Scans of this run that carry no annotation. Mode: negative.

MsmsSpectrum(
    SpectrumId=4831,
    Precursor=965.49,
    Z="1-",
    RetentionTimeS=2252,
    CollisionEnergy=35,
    mz=[948.52, 947.49, 930.50, 929.49, 850.51, 833.54, 832.50, 814.50, 789.48, 624.47, 608.48, 606.34],
    intensity=[24, 100, 7, 19, 24, 6, 5, 3, 3, 3, 3, 2]
)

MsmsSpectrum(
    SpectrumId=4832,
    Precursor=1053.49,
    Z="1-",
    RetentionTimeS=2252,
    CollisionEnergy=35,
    mz=[1037.54, 1036.51, 1035.51, 1019.51, 1018.48, 1017.43, 1006.58, 1005.41, 939.51, 938.53, 922.53, 921.47, 920.45, 825.67, 793.50, 792.59, 775.48, 774.39, 762.34, 748.41, 724.52, 723.42, 706.47, 648.45, 615.44, 614.41, 597.31, 596.29, 499.33],
    intensity=[22, 100, 73, 11, 16, 8, 2, 3, 15, 18, 8, 17, 7, 2, 2, 3, 9, 15, 2, 4, 6, 9, 2, 2, 6, 14, 7, 12, 2]
)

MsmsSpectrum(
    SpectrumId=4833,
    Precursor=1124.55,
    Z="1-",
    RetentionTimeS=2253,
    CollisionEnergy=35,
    mz=[1108.55, 1107.60, 1090.55, 1089.55, 1077.54, 1059.54, 992.63],
    intensity=[20, 100, 12, 22, 5, 2, 3]
)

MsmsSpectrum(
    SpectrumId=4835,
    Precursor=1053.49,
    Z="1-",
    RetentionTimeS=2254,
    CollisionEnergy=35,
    mz=[1036.44, 1035.48, 1023.47, 1018.52, 1017.46, 1005.49, 938.52, 921.50, 920.50, 825.45, 792.44, 774.38, 762.44, 748.55, 730.58, 723.45, 705.45, 648.41, 614.43, 596.36, 499.46, 438.37],
    intensity=[39, 100, 3, 16, 13, 5, 31, 16, 9, 3, 3, 19, 3, 5, 3, 12, 2, 3, 17, 14, 3, 2]
)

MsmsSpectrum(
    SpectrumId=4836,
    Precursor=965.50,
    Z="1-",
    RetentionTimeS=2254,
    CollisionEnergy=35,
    mz=[948.45, 947.52, 930.53, 929.49, 850.52, 833.56, 832.44, 814.53, 789.53, 624.49, 608.46],
    intensity=[21, 100, 7, 19, 26, 5, 6, 3, 4, 3, 4]
)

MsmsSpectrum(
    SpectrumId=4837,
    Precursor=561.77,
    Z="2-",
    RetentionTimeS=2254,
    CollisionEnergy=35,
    mz=[992.51, 553.94, 553.03, 544.91, 544.07, 505.47, 504.58, 495.60, 489.60, 486.58],
    intensity=[3, 8, 98, 3, 16, 7, 100, 18, 2, 9]
)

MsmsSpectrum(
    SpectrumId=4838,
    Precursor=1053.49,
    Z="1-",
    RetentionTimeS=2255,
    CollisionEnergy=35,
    mz=[1037.47, 1036.48, 1035.51, 1019.46, 1018.47, 1017.43, 1006.58, 1005.48, 992.39, 939.52, 938.53, 922.49, 921.43, 920.51, 904.60, 903.51, 826.52, 825.40, 792.45, 775.44, 774.41, 762.52, 748.43, 731.56, 724.57, 723.49, 615.46, 614.38, 597.42, 596.34, 499.31],
    intensity=[22, 97, 100, 9, 21, 8, 3, 4, 2, 17, 25, 11, 19, 10, 3, 2, 2, 3, 5, 9, 17, 3, 3, 2, 5, 8, 4, 20, 7, 17, 3]
)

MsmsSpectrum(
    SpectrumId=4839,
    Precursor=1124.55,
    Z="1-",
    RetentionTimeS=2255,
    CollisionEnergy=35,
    mz=[1108.53, 1107.57, 1095.58, 1090.54, 1089.60, 1077.61, 1059.52, 993.67, 992.60],
    intensity=[22, 100, 2, 13, 25, 4, 3, 3, 3]
)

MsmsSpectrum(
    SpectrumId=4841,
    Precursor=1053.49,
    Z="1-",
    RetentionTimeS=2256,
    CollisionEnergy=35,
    mz=[1036.55, 1035.46, 1023.64, 1018.45, 1017.44, 1005.48, 948.59, 938.47, 921.49, 920.49, 825.48, 792.36, 774.38, 762.54, 748.52, 723.51, 705.49, 648.53, 614.43, 596.33, 499.40],
    intensity=[34, 100, 3, 13, 8, 4, 2, 26, 14, 9, 2, 3, 18, 3, 3, 11, 3, 2, 15, 14, 4]
)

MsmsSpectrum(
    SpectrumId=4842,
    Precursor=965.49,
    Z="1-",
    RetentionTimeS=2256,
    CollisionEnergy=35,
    mz=[949.52, 948.49, 947.53, 931.52, 930.56, 929.55, 851.55, 850.55, 834.54, 833.52, 832.53, 815.58, 789.51, 624.45, 609.52, 608.46],
    intensity=[12, 72, 100, 2, 15, 17, 12, 22, 3, 9, 5, 2, 4, 3, 3, 3]
)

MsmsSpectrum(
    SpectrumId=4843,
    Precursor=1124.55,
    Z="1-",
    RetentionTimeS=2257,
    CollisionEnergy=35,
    mz=[1109.53, 1108.54, 1107.54, 1095.55, 1091.52, 1090.48, 1089.61, 1077.52, 1059.66, 993.66, 992.86],
    intensity=[2, 30, 100, 2, 3, 13, 22, 4, 2, 2, 2]
)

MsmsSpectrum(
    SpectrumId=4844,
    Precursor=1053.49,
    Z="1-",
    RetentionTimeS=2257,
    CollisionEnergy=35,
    mz=[1037.51, 1036.52, 1035.52, 1019.53, 1018.46, 1017.43, 1006.67, 1005.50, 939.52, 938.52, 922.44, 921.47, 920.59, 810.47, 792.53, 775.42, 774.36, 763.45, 762.44, 724.52, 723.47, 706.56, 615.41, 614.36, 597.49, 596.30, 566.45, 499.32],
    intensity=[25, 100, 72, 11, 19, 8, 5, 2, 16, 20, 8, 16, 7, 3, 4, 8, 15, 2, 3, 6, 11, 2, 7, 16, 7, 11, 3, 3]
)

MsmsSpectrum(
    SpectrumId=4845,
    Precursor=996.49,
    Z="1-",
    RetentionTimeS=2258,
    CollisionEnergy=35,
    mz=[979.53, 978.50, 977.54, 966.62, 965.65, 960.55, 959.81, 948.53, 947.73, 934.60, 890.46, 881.52, 880.54, 863.49, 862.56, 851.54, 850.55, 750.52, 655.42, 621.38, 409.27],
    intensity=[2, 92, 10, 8, 4, 15, 2, 6, 3, 3, 2, 100, 45, 13, 8, 8, 16, 10, 2, 4, 3]
)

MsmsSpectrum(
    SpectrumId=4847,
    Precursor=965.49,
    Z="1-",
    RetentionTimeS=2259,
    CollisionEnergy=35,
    mz=[949.49, 948.50, 947.53, 931.63, 930.56, 929.53, 851.63, 850.53, 834.59, 833.56, 832.58, 815.52, 814.53, 790.59, 789.54, 720.47, 624.43, 609.42, 608.49, 606.41],
    intensity=[16, 91, 100, 3, 18, 17, 15, 23, 5, 10, 6, 2, 3, 2, 3, 2, 4, 3, 3, 2]
)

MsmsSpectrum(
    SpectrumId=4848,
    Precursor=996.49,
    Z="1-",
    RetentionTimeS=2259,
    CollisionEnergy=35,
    mz=[979.45, 978.55, 977.90, 966.61, 965.50, 960.46, 952.74, 948.33, 934.54, 890.52, 881.53, 880.63, 863.54, 862.50, 851.64, 850.52, 844.57, 832.46, 819.56, 750.46, 749.74, 655.37, 621.55],
    intensity=[3, 90, 11, 12, 2, 18, 2, 12, 4, 2, 100, 58, 13, 8, 10, 17, 3, 3, 2, 6, 2, 2, 5]
)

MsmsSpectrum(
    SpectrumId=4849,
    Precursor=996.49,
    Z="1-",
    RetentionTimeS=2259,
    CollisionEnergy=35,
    mz=[979.50, 978.51, 967.54, 966.52, 961.48, 960.47, 949.49, 948.40, 930.50, 882.63, 881.56, 880.66, 864.55, 863.53, 862.48, 852.63, 851.57, 850.55, 832.51, 751.51, 750.50, 655.47, 621.44],
    intensity=[35, 91, 5, 9, 7, 14, 3, 7, 2, 37, 100, 44, 4, 15, 5, 4, 12, 10, 2, 2, 7, 3, 5]
)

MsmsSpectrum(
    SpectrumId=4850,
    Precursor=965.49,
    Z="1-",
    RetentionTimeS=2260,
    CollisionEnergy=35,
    mz=[950.44, 949.49, 948.50, 932.65, 931.51, 930.55, 852.54, 851.56, 850.82, 835.63, 834.65, 833.74, 815.53, 790.59, 625.47],
    intensity=[11, 66, 100, 3, 14, 16, 10, 18, 3, 2, 6, 6, 2, 2, 2]
)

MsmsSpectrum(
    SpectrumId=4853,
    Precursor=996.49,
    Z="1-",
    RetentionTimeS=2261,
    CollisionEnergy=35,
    mz=[978.53, 966.62, 965.64, 960.57, 948.39, 934.49, 930.61, 881.53, 880.57, 863.66, 862.72, 851.54, 850.55, 832.51, 750.53, 655.37, 621.48, 409.37],
    intensity=[100, 9, 2, 18, 10, 3, 3, 98, 44, 11, 8, 10, 13, 3, 8, 3, 5, 2]
)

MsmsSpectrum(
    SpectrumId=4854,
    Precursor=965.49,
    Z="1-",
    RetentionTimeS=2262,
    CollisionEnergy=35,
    mz=[949.51, 948.48, 947.56, 931.48, 930.54, 929.51, 851.57, 850.55, 834.47, 833.50, 832.47, 815.49, 814.57, 789.52, 624.44, 609.47, 608.50, 606.44],
    intensity=[11, 72, 100, 4, 15, 18, 12, 26, 3, 10, 5, 2, 3, 4, 4, 2, 4, 2]
)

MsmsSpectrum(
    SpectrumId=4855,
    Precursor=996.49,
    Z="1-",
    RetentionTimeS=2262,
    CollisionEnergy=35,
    mz=[979.49, 978.54, 967.59, 966.53, 961.63, 960.53, 949.50, 948.48, 934.58, 882.55, 881.57, 880.59, 864.55, 863.60, 862.67, 852.59, 851.58, 850.62, 751.47, 750.40, 621.48],
    intensity=[33, 82, 4, 8, 6, 13, 2, 6, 2, 32, 100, 35, 4, 12, 5, 3, 11, 9, 2, 8, 3]
)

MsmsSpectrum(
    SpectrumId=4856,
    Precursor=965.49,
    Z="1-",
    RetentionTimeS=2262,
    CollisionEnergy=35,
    mz=[950.46, 949.50, 948.51, 931.51, 930.49, 852.68, 851.60, 850.73, 835.54, 834.54, 833.60, 815.60, 790.52, 609.39, 607.40],
    intensity=[6, 56, 100, 13, 16, 7, 21, 4, 2, 6, 6, 2, 3, 2, 2]
)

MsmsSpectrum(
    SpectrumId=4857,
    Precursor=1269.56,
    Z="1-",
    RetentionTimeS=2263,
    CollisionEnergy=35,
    mz=[1252.54, 1251.46, 1239.51, 1235.61, 1234.58, 1233.54, 1222.50, 1221.50, 1204.68, 1154.64, 1153.93, 1140.51, 1123.57, 1122.51, 1110.42, 1105.45, 1104.56, 1092.52, 1078.44, 1060.61, 1053.34, 1042.71, 1041.57, 1035.60, 1025.39, 1018.58, 1017.57, 991.45, 944.49, 938.41, 830.39, 812.30, 800.44, 774.43, 701.37, 596.45],
    intensity=[100, 63, 20, 4, 15, 8, 8, 8, 3, 20, 5, 72, 16, 12, 6, 4, 5, 10, 3, 5, 4, 3, 9, 23, 6, 6, 5, 4, 3, 6, 40, 5, 7, 4, 8, 3]
)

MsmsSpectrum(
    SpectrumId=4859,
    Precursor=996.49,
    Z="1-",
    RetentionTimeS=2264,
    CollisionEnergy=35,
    mz=[979.49, 978.49, 967.51, 966.59, 961.50, 960.48, 949.51, 948.47, 934.59, 890.48, 882.53, 881.58, 880.78, 864.47, 863.56, 862.62, 852.54, 851.54, 850.53, 833.51, 819.62, 751.46, 750.45, 655.46, 621.45],
    intensity=[38, 100, 3, 10, 9, 18, 3, 8, 2, 2, 39, 96, 62, 6, 12, 8, 4, 15, 10, 3, 2, 3, 8, 3, 4]
)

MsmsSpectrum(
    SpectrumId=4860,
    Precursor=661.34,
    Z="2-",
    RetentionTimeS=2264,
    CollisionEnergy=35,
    mz=[977.55, 880.50, 652.64, 646.63, 643.71, 639.59, 637.67, 631.59, 630.75, 625.08, 624.45, 621.68, 615.67, 566.60, 546.58, 537.56, 531.51, 524.49, 510.00, 509.26, 500.64],
    intensity=[4, 2, 19, 37, 5, 100, 8, 4, 31, 7, 16, 3, 8, 4, 14, 2, 8, 7, 3, 5, 3]
)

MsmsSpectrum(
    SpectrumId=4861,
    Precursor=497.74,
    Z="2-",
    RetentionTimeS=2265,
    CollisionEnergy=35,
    mz=[488.93, 483.49, 482.86, 475.81, 467.01, 440.98, 440.05, 431.21, 425.01, 421.89, 382.87, 367.83],
    intensity=[11, 12, 30, 4, 2, 4, 100, 3, 10, 4, 10, 18]
)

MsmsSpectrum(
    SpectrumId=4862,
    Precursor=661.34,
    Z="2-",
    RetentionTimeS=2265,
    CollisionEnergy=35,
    mz=[977.48, 880.50, 653.54, 652.65, 647.45, 646.66, 643.77, 640.48, 639.64, 638.70, 637.75, 631.55, 630.78, 625.51, 624.62, 615.81, 566.48, 546.59, 531.48, 524.60, 515.71, 509.53, 345.33],
    intensity=[5, 2, 3, 31, 3, 40, 2, 12, 100, 3, 9, 10, 29, 3, 25, 7, 2, 18, 8, 7, 2, 7, 2]
)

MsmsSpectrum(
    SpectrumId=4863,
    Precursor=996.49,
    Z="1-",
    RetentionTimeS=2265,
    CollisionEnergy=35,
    mz=[980.53, 979.47, 976.12, 968.61, 967.63, 962.63, 961.55, 950.60, 949.41, 935.60, 931.46, 907.65, 891.45, 883.56, 882.55, 881.56, 880.69, 865.65, 864.62, 863.47, 853.53, 852.51, 851.57, 834.54, 833.39, 751.39, 750.38, 629.44, 622.48, 621.34, 569.03],
    intensity=[30, 98, 2, 3, 11, 4, 14, 3, 8, 3, 2, 2, 3, 26, 100, 47, 4, 3, 15, 6, 2, 10, 9, 3, 2, 7, 4, 2, 3, 2, 2]
)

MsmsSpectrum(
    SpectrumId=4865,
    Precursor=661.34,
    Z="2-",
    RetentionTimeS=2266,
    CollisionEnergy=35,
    mz=[977.49, 880.48, 652.60, 646.62, 643.69, 639.63, 637.75, 631.50, 630.73, 624.64, 615.69, 546.48, 537.65, 531.37, 524.47, 515.60, 509.54, 500.68],
    intensity=[3, 3, 18, 30, 3, 100, 7, 5, 26, 23, 7, 12, 3, 5, 6, 2, 9, 2]
)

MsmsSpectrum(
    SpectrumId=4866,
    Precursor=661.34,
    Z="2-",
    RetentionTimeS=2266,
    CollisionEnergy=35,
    mz=[978.55, 977.51, 653.50, 652.66, 647.54, 646.63, 643.76, 640.47, 639.69, 638.87, 637.69, 631.61, 630.76, 625.55, 624.66, 622.27, 616.48, 615.66, 566.70, 546.48, 537.72, 531.52, 524.49, 509.60, 500.76, 497.01],
    intensity=[2, 4, 4, 33, 4, 42, 4, 11, 100, 4, 10, 9, 24, 3, 20, 2, 2, 7, 3, 16, 2, 8, 7, 9, 3, 2]
)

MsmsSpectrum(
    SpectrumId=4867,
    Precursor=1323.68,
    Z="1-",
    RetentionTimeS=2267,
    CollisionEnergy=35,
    mz=[1306.61, 1305.62, 1293.67, 1288.69, 1287.61, 1279.66, 1276.68, 1275.66, 1262.70, 1261.60, 1249.65, 1243.80, 1231.61, 1177.64, 1133.58, 1115.56, 994.51, 982.48, 977.55, 964.53, 959.48, 947.57, 920.57, 895.59, 880.53, 850.58, 683.56, 639.47],
    intensity=[41, 100, 54, 9, 9, 56, 5, 12, 13, 25, 10, 4, 5, 8, 5, 2, 3, 3, 16, 5, 2, 7, 2, 9, 6, 4, 2, 3]
)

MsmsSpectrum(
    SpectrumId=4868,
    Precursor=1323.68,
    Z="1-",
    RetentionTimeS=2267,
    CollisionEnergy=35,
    mz=[1307.60, 1306.65, 1305.65, 1294.71, 1293.62, 1289.59, 1288.65, 1287.66, 1280.76, 1279.64, 1276.57, 1275.66, 1263.73, 1262.66, 1261.62, 1250.73, 1249.62, 1244.60, 1232.62, 1231.53, 1178.76, 1177.68, 1134.67, 1133.65, 995.44, 994.62, 982.59, 978.53, 977.51, 964.56, 959.58, 947.50, 895.57, 880.42, 851.49, 850.51],
    intensity=[28, 93, 100, 23, 61, 3, 11, 12, 26, 66, 13, 10, 9, 28, 27, 4, 7, 6, 5, 3, 3, 11, 3, 6, 3, 3, 7, 6, 22, 5, 4, 10, 7, 7, 3, 3]
)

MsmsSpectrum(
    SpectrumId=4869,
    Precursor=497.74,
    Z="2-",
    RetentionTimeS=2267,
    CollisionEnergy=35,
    mz=[488.98, 483.03, 476.10, 440.87, 440.05, 431.31, 425.06, 422.08, 382.89, 367.91, 309.90],
    intensity=[8, 44, 5, 3, 100, 5, 13, 4, 10, 19, 2]
)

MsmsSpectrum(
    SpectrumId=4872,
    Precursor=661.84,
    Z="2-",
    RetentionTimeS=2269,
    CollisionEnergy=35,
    mz=[978.56, 977.47, 880.36, 653.12, 652.41, 647.62, 646.67, 643.62, 640.52, 639.62, 637.72, 631.54, 630.72, 624.67, 616.61, 615.76, 566.54, 547.00, 546.36, 531.57, 524.57, 509.56, 500.66],
    intensity=[2, 4, 2, 16, 13, 4, 39, 3, 8, 100, 8, 9, 23, 24, 2, 4, 2, 5, 10, 11, 5, 6, 2]
)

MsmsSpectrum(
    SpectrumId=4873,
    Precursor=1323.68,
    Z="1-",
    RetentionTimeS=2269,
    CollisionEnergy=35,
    mz=[1306.68, 1305.67, 1293.66, 1288.58, 1287.59, 1279.66, 1276.74, 1275.69, 1262.65, 1261.68, 1257.53, 1249.64, 1244.53, 1243.63, 1232.66, 1231.67, 1177.65, 1133.65, 1115.69, 1103.60, 1093.47, 982.53, 977.55, 964.53, 959.52, 947.62, 938.53, 929.58, 895.56, 880.52, 851.59, 850.58, 798.39, 683.47],
    intensity=[50, 100, 60, 11, 10, 64, 4, 14, 17, 25, 2, 10, 3, 3, 2, 5, 7, 8, 2, 3, 2, 6, 20, 8, 4, 9, 3, 2, 8, 6, 2, 6, 2, 3]
)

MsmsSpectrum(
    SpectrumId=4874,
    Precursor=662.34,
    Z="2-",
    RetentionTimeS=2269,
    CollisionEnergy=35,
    mz=[977.59, 880.51, 653.52, 652.73, 647.50, 646.68, 644.59, 643.74, 640.60, 639.68, 638.65, 637.68, 631.59, 630.79, 625.49, 624.70, 616.52, 615.73, 566.58, 546.59, 537.51, 531.56, 524.61, 509.57, 500.64],
    intensity=[4, 2, 7, 33, 7, 42, 2, 2, 13, 100, 4, 7, 12, 25, 4, 21, 3, 5, 3, 16, 2, 11, 6, 7, 2]
)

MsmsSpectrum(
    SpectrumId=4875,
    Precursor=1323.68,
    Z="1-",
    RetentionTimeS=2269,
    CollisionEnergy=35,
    mz=[1307.68, 1306.62, 1305.66, 1294.67, 1293.67, 1289.70, 1288.62, 1287.68, 1280.64, 1279.64, 1276.61, 1275.65, 1263.72, 1262.65, 1261.69, 1250.74, 1249.69, 1244.62, 1232.65, 1231.69, 1178.56, 1177.51, 1133.61, 983.49, 982.50, 978.63, 977.56, 965.66, 964.47, 959.59, 947.52, 920.53, 895.52, 880.56, 851.49, 850.58],
    intensity=[21, 81, 100, 18, 55, 4, 11, 10, 21, 61, 11, 12, 6, 21, 27, 3, 9, 3, 4, 4, 3, 9, 6, 3, 7, 5, 19, 3, 5, 4, 8, 3, 6, 7, 3, 4]
)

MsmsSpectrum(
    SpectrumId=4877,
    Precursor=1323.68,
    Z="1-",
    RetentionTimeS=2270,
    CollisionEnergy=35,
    mz=[1306.69, 1305.66, 1293.68, 1288.68, 1287.60, 1279.68, 1276.75, 1275.66, 1262.71, 1261.65, 1257.68, 1249.74, 1244.65, 1243.59, 1232.79, 1231.68, 1177.56, 1133.71, 982.68, 977.66, 976.99, 964.54, 959.53, 947.64, 946.59, 929.65, 920.59, 895.56, 880.63, 851.61, 850.61, 798.41],
    intensity=[45, 100, 56, 5, 9, 59, 4, 16, 14, 26, 2, 11, 3, 3, 3, 6, 9, 8, 7, 13, 3, 5, 4, 9, 3, 2, 2, 5, 7, 2, 4, 3]
)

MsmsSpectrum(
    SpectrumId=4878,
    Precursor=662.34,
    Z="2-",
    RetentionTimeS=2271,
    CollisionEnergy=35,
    mz=[978.54, 977.51, 653.49, 652.68, 647.48, 646.67, 644.16, 640.52, 639.67, 638.10, 637.35, 631.64, 630.78, 625.49, 624.70, 616.57, 615.73, 566.56, 546.55, 531.56, 524.49, 509.57],
    intensity=[2, 4, 5, 30, 5, 38, 3, 14, 100, 7, 3, 9, 21, 4, 18, 3, 4, 2, 18, 8, 6, 7]
)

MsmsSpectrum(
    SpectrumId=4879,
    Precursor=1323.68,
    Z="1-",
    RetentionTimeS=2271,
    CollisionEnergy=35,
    mz=[1307.57, 1306.60, 1305.65, 1294.70, 1293.66, 1289.63, 1288.61, 1287.71, 1280.68, 1279.67, 1276.73, 1275.66, 1263.59, 1262.69, 1261.76, 1250.76, 1249.64, 1244.60, 1243.62, 1232.69, 1231.62, 1178.64, 1177.62, 1133.50, 982.50, 978.58, 977.55, 964.54, 959.50, 947.60, 895.57, 880.55, 851.60, 850.54, 798.48, 683.42],
    intensity=[29, 100, 92, 27, 53, 4, 11, 11, 24, 62, 11, 12, 7, 26, 31, 5, 11, 4, 4, 6, 4, 4, 10, 7, 7, 5, 20, 6, 4, 10, 8, 6, 3, 5, 3, 3]
)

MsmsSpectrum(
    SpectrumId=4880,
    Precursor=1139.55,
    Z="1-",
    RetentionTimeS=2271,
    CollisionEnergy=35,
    mz=[1122.51, 1121.52, 1104.54, 1103.45, 1077.57, 1049.62, 1048.64, 1019.74, 1018.62, 993.48, 977.66, 976.60, 946.66, 913.62],
    intensity=[7, 100, 8, 8, 8, 4, 9, 4, 7, 5, 18, 41, 2, 3]
)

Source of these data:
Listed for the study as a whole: food metagenome, blank sample
MS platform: LTQ-FT (Thermo Fisher Scientific)
Sample: organism: food metagenome; food: Lactic acid bacteria beverages
Study: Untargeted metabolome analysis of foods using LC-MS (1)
